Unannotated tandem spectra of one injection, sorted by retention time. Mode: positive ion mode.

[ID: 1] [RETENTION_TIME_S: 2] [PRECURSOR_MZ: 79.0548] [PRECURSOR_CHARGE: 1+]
     peak_mz       I(rel)
     50.0158           13
     51.0238           61
     52.0189           16
     53.0394          382
     55.0187           21
     61.0114           21
     63.9985           81
     66.8945            8
     67.0162            8
     71.8858           15
     77.0392           82
     79.0548         1000

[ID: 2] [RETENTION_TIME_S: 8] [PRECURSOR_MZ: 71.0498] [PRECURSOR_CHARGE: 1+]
     peak_mz       I(rel)
     53.0393          242
     62.1186           45
     71.0498         1000

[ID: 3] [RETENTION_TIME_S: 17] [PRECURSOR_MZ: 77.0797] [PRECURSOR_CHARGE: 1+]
     peak_mz       I(rel)
     54.2319           57
     57.2314           52
     59.0499          148
     59.0692         1000
     60.0533          932
     67.2426           56
     77.0796          720

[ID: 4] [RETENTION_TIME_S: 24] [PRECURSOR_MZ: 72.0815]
     peak_mz       I(rel)
     53.0394           18
     55.0186           32
     55.0550          430
     56.0503           19
     57.0581          141
     72.0814         1000

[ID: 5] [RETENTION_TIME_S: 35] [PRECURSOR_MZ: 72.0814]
     peak_mz       I(rel)
     53.0395           18
     55.0186           27
     55.0550          529
     56.0502           22
     57.0581          153
     72.0814         1000

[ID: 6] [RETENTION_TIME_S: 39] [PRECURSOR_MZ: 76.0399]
     peak_mz       I(rel)
     52.1842           10
     54.3869           10
     58.0295          262
     58.0659          247
     58.9959           27
     59.0374          304
     59.0499           47
     71.6563           15
     76.0399         1000

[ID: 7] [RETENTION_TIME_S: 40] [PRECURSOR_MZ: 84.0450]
     peak_mz       I(rel)
     56.0503          191
     84.0449         1000

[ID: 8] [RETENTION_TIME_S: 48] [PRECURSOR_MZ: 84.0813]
     peak_mz       I(rel)
     56.0502          945
     84.0813         1000

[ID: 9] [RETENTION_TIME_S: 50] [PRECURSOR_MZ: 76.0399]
     peak_mz       I(rel)
     58.0295          291
     58.0659          211
     59.0330           62
     59.0373          278
     70.7876           30
     70.7911           17
     76.0399         1000

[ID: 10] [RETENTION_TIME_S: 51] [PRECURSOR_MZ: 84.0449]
     peak_mz       I(rel)
     56.0502          188
     84.0449         1000

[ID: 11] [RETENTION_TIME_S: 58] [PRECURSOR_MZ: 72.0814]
     peak_mz       I(rel)
     53.0395           16
     55.0187           21
     55.0550          446
     56.0503           20
     57.0581          145
     72.0814         1000

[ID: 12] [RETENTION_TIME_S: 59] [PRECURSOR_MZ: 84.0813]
     peak_mz       I(rel)
     56.0503          998
     84.0813         1000

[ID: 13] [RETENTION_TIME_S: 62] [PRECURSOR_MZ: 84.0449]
     peak_mz       I(rel)
     56.0503          198
     84.0449         1000

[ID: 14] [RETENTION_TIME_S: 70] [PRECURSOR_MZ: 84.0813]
     peak_mz       I(rel)
     56.0502          958
     84.0813         1000

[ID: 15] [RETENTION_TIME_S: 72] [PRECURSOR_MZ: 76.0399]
     peak_mz       I(rel)
     58.0295          315
     58.0659          191
     59.0328           34
     59.0373          214
     71.0362           35
     76.0399         1000

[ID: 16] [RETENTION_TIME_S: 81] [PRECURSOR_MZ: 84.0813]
     peak_mz       I(rel)
     56.0502         1000
     84.0813          965

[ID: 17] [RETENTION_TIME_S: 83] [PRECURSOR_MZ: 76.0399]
     peak_mz       I(rel)
     56.1082           12
     58.0295          283
     58.0659          152
     58.9959           11
     59.0328           43
     59.0373          264
     71.4175           13
     71.4210           24
     76.0399         1000

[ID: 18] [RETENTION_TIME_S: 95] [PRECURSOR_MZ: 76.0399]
     peak_mz       I(rel)
     55.1973           12
     58.0295          260
     58.0659          174
     59.0328           35
     59.0373          253
     71.4203           26
     76.0399         1000

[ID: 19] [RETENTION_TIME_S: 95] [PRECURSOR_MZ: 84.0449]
     peak_mz       I(rel)
     56.0502          189
     84.0449         1000

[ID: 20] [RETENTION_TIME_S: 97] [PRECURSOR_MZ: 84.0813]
     peak_mz       I(rel)
     56.0502         1000
     84.0813          996

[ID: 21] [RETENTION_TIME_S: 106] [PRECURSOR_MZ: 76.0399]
     peak_mz       I(rel)
     58.0295          298
     58.0659          175
     58.9957           15
     59.0328           40
     59.0373          243
     71.5198           18
     71.5231           16
     76.0399         1000

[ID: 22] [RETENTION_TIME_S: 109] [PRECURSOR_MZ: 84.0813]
     peak_mz       I(rel)
     56.0502          951
     84.0813         1000

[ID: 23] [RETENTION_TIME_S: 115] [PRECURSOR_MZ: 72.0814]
     peak_mz       I(rel)
     53.0394           19
     55.0186           21
     55.0550          478
     56.0503           22
     57.0580          151
     72.0814         1000

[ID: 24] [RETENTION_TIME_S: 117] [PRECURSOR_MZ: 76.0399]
     peak_mz       I(rel)
     58.0295          273
     58.0659          129
     59.0328           44
     59.0373          224
     72.1086           15
     76.0399         1000

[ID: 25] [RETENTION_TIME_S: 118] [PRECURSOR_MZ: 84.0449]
     peak_mz       I(rel)
     56.0502          186
     84.0449         1000

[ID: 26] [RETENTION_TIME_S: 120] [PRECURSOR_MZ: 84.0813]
     peak_mz       I(rel)
     56.0503          951
     84.0813         1000

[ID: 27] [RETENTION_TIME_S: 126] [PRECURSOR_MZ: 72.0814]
     peak_mz       I(rel)
     53.0394           27
     55.0187           26
     55.0550          525
     56.0503           22
     57.0581          173
     72.0814         1000

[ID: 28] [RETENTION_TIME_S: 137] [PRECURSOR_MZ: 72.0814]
     peak_mz       I(rel)
     53.0394           17
     55.0187           20
     55.0550          508
     56.0503           22
     57.0581          159
     72.0814         1000

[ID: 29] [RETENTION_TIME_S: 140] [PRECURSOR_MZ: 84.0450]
     peak_mz       I(rel)
     56.0503          184
     84.0450         1000

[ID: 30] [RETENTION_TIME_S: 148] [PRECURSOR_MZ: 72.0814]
     peak_mz       I(rel)
     53.0394           22
     55.0187           28
     55.0550          425
     56.0503           17
     57.0581          133
     72.0814         1000

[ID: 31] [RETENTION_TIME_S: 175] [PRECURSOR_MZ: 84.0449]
     peak_mz       I(rel)
     56.0503          199
     84.0449         1000

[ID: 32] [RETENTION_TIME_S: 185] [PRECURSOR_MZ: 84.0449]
     peak_mz       I(rel)
     56.0503          197
     84.0449         1000

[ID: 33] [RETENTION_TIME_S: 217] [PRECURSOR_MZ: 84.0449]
     peak_mz       I(rel)
     56.0503          189
     84.0449         1000

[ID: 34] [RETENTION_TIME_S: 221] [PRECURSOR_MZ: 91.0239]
     peak_mz       I(rel)
     65.0393          453
     73.0847         1000

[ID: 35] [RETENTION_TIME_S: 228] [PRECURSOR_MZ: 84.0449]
     peak_mz       I(rel)
     56.0502          191
     84.0449         1000

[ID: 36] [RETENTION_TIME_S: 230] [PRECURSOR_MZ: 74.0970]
     peak_mz       I(rel)
     56.0503          486
     57.0343          156
     57.0455           98
     57.0707           88
     72.0393           12
     74.0970         1000

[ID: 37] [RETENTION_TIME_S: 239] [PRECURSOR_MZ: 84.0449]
     peak_mz       I(rel)
     56.0502          204
     84.0449         1000

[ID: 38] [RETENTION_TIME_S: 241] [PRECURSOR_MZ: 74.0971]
     peak_mz       I(rel)
     56.0502          454
     57.0342          156
     57.0455          102
     57.0705           84
     70.0659           10
     74.0970         1000

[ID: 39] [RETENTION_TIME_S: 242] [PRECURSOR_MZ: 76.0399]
     peak_mz       I(rel)
     58.0295          260
     58.0659          139
     59.0328           15
     59.0373          101
     71.2447           22
     76.0399         1000

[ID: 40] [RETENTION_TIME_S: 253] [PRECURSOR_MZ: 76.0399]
     peak_mz       I(rel)
     58.0295          273
     58.0659          180
     58.9957           12
     59.0329           12
     59.0372           73
     66.6178           10
     71.2451           31
     76.0399         1000

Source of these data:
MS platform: Q Exactive Plus
Preparation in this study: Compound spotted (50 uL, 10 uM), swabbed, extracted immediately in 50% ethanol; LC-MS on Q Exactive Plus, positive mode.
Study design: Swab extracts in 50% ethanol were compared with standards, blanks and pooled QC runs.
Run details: method: positive mode, Q Exactive Plus; material: carnitine standard; run type: standard
Study: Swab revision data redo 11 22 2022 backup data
